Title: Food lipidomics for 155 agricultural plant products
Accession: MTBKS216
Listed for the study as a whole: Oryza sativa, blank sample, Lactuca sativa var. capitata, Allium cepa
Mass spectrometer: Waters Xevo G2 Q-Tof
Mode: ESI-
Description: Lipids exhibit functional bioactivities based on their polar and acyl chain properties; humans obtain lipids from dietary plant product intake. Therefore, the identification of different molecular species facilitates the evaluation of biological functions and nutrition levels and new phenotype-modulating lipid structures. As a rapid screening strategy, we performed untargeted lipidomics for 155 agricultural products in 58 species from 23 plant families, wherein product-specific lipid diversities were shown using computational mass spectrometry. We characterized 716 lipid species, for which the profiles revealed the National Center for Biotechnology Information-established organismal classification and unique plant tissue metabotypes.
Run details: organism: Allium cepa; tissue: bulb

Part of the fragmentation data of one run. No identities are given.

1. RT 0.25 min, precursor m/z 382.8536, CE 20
Dominant, >30%	136.9747,138.9758,173.0015,190.0202

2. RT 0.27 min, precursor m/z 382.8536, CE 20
Dominant, >30%	121.0224,136.9774,137.0560,137.9854,138.9728

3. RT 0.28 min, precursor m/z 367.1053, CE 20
Dominant, >30%	114.0244,115.0171,156.0282,157.0325,187.0376
Intermediate, 5-30%	113.0116,113.0218,113.0301,120.9761,125.0203,126.0256,127.0254,143.0390,145.0402,147.0422,156.0433,162.0270,169.0324,186.0360,187.0513,191.0267,276.0766,277.1024

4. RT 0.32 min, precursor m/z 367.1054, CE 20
Dominant, >30%	113.0234,150.9131
Intermediate, 5-30%	115.0203

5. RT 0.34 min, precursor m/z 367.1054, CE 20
Dominant, >30%	138.9903,187.1297,277.0737

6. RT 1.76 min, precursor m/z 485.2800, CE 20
Dominant, >30%	485.2785
Intermediate, 5-30%	469.2472
Minor, <5%	280.1261,281.1307,387.2786,405.2873,405.6959,413.2018,421.3097,422.3095,423.3033,427.2068,455.2482,456.2347,460.6570,469.2172,469.2921,470.2551,471.2571

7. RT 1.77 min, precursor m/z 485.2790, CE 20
Dominant, >30%	485.2821
Intermediate, 5-30%	469.2486
Minor, <5%	280.1227,281.1297,371.1397,386.1596,421.3015,422.3058,429.2152,430.2372,470.2534,471.2484,472.2593

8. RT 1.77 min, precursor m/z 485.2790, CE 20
Dominant, >30%	485.2820
Intermediate, 5-30%	469.2442,470.2605
Minor, <5%	169.8708,169.9517,280.1220,314.7570,373.1561,386.1613,406.2857,413.1806,421.3155,422.3233,427.1823,428.2202,429.2068,453.2111,454.2292,455.2495,469.5651,470.2096

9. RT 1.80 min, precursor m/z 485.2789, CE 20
Dominant, >30%	485.2815
Intermediate, 5-30%	469.2511
Minor, <5%	280.1186,405.2837,421.3141,423.3490,428.2055,455.2335,456.2207,469.6765,470.2492,471.2528,471.2831,476.9074,478.7618

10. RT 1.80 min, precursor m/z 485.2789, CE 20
Dominant, >30%	485.2832
Intermediate, 5-30%	469.2441,469.2648,470.2547
Minor, <5%	280.1241,280.1456,281.1214,413.1852,421.3187,422.3211,428.2101,470.2935,471.2595,472.9857,474.4601,476.7006

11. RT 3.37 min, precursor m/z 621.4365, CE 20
Dominant, >30%	144.7250,621.4357

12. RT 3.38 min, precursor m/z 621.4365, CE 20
Dominant, >30%	178.6304

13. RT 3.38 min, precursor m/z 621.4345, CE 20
Dominant, >30%	621.4739

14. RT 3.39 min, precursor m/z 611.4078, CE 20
Dominant, >30%	199.8072

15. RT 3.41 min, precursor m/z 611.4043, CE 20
Dominant, >30%	102.5599,117.6898,196.5777

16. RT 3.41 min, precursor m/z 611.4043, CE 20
Dominant, >30%	382.8415,417.2307

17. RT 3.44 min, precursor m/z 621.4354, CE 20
Dominant, >30%	613.3828

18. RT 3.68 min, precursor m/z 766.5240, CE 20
Dominant, >30%	271.2268,279.2326,326.2645,730.5384,731.5583,766.5170
Intermediate, 5-30%	101.0196,101.0270,119.0322,153.0124,161.0405,179.0548,179.0688,219.8276,226.2201,277.2198,314.2644,326.2921,327.2730,432.4312,433.2346,507.1963,507.2689,532.4789,568.4814,569.4780,730.5920,732.5496

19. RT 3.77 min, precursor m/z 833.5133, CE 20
Dominant, >30%	833.5067
Intermediate, 5-30%	223.0018,241.0077,241.0229,255.2299,279.2282,280.2387,391.2084,407.3207,410.3286,577.2724
Minor, <5%	152.9956,256.2226,256.2380,259.0230,269.9812,279.2716,280.3502,391.1720,391.2349,393.2323,410.2249,415.2281,553.2829,553.3733,554.2736,571.2664,602.4378

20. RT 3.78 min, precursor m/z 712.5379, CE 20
Dominant, >30%	532.4699,550.4830,712.5306
Intermediate, 5-30%	101.0203,101.0271,113.0231,119.0352,225.2249,271.2278,278.2444,296.2528,306.2427,533.4833,551.4937
Minor, <5%	102.0275,161.0458,253.1988,270.2454,278.2176,324.2471,340.2762,443.4257,463.4536,504.4966,514.4678,533.4147,534.4890,560.6163

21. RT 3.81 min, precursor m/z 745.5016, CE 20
Dominant, >30%	255.2293,279.2306,745.4930
Intermediate, 5-30%	152.9953,256.2183,256.2388,280.2359,281.2356
Minor, <5%	171.0018,391.2332,483.2810,712.5153

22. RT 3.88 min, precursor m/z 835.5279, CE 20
Dominant, >30%	835.5314
Intermediate, 5-30%	241.0122,255.2331,281.2455,391.2229,553.2791
Minor, <5%	109.8771,152.9919,222.9896,223.0062,242.0123,255.2038,256.2372,259.0331,280.2340,282.2523,283.0487,297.0366,298.0512,392.2257,405.2981,409.2461,417.2413,553.3938,553.4677,555.2700,571.3015,579.2907

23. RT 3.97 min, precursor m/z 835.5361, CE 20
Dominant, >30%	835.5266
Intermediate, 5-30%	152.9947,241.0119,255.2300,256.2371,259.0272,280.2860,281.2448,391.2262,409.2238,553.2847,571.3887,579.2787
Minor, <5%	100.1319,224.0122,255.1969,262.7269,282.2528,392.2372,411.2603,417.2480,481.2882,571.2875,579.3154,580.2910,583.6861,770.5561,822.5680

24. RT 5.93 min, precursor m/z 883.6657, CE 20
Dominant, >30%	113.0204,133.8965,189.8639,279.2224,321.2453,578.0912,770.5703,883.6742

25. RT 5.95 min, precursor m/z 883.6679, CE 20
Dominant, >30%	279.2313,280.2250,281.9630,299.8845,411.2988,480.4313,480.5342,883.6602

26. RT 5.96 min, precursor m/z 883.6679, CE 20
Dominant, >30%	294.8945,534.2147,649.1913,883.6730
Intermediate, 5-30%	208.1962

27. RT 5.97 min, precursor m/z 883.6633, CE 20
Dominant, >30%	279.2225,497.1212,796.5770,883.6544
Intermediate, 5-30%	337.9489,382.3834,601.0573,781.4423

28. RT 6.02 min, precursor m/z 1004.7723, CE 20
Dominant, >30%	279.2293,281.2479,1004.7758
Intermediate, 5-30%	280.2253,282.2546
Minor, <5%	281.1911,606.0448,723.5209,742.5268,744.5381

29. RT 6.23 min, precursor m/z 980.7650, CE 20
Dominant, >30%	281.2466,980.7686
Intermediate, 5-30%	255.2343,282.2445,282.2616
Minor, <5%	256.2339,256.2537,283.0260,386.2531,391.2065,558.0910,716.5295

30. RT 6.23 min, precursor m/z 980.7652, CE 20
Dominant, >30%	281.2493,980.7599
Intermediate, 5-30%	255.2219,255.2361,282.2533
Minor, <5%	256.2346,281.0659,391.2234,392.2107,696.7445,716.5099

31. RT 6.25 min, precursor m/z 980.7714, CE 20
Dominant, >30%	255.2294,281.2496,980.7775
Intermediate, 5-30%	282.2538
Minor, <5%	281.2831,391.2250,716.5449

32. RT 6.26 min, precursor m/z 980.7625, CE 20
Dominant, >30%	281.2501,980.7681
Intermediate, 5-30%	255.2303,282.2509,716.5440
Minor, <5%	256.2326,283.2484,336.9962,404.2540,417.2536

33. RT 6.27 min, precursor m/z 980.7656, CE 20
Dominant, >30%	281.2474,980.7538
Intermediate, 5-30%	255.2312,585.2500
Minor, <5%	100.9787,140.0151,186.8902,255.2855,256.2435,282.2523,282.2705,391.2184,547.5207,585.3372,698.4835,698.5374,952.2378,977.7711,979.0197

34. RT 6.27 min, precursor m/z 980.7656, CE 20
Dominant, >30%	255.2292,281.2520,980.7711
Intermediate, 5-30%	282.2528
Minor, <5%	256.2409,547.4941,699.5157,716.5209,717.5242,725.5518,742.5572

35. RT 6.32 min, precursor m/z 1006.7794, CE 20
Dominant, >30%	281.2477,1006.7743
Intermediate, 5-30%	282.2499
Minor, <5%	283.2516,742.5225

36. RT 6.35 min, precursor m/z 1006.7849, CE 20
Dominant, >30%	281.2487,1006.7914
Intermediate, 5-30%	282.1734,282.2510
Minor, <5%	279.2343,281.3334,282.2265,283.2552,325.1900,386.2519,724.4666,725.5102

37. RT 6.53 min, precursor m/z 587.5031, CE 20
Dominant, >30%	543.5181,587.4995
Intermediate, 5-30%	544.5134
Minor, <5%	125.0265,162.0394,205.1263,477.5118,501.4905,502.4806,503.4801,505.4751,526.4953,545.5219,569.4987,570.4752
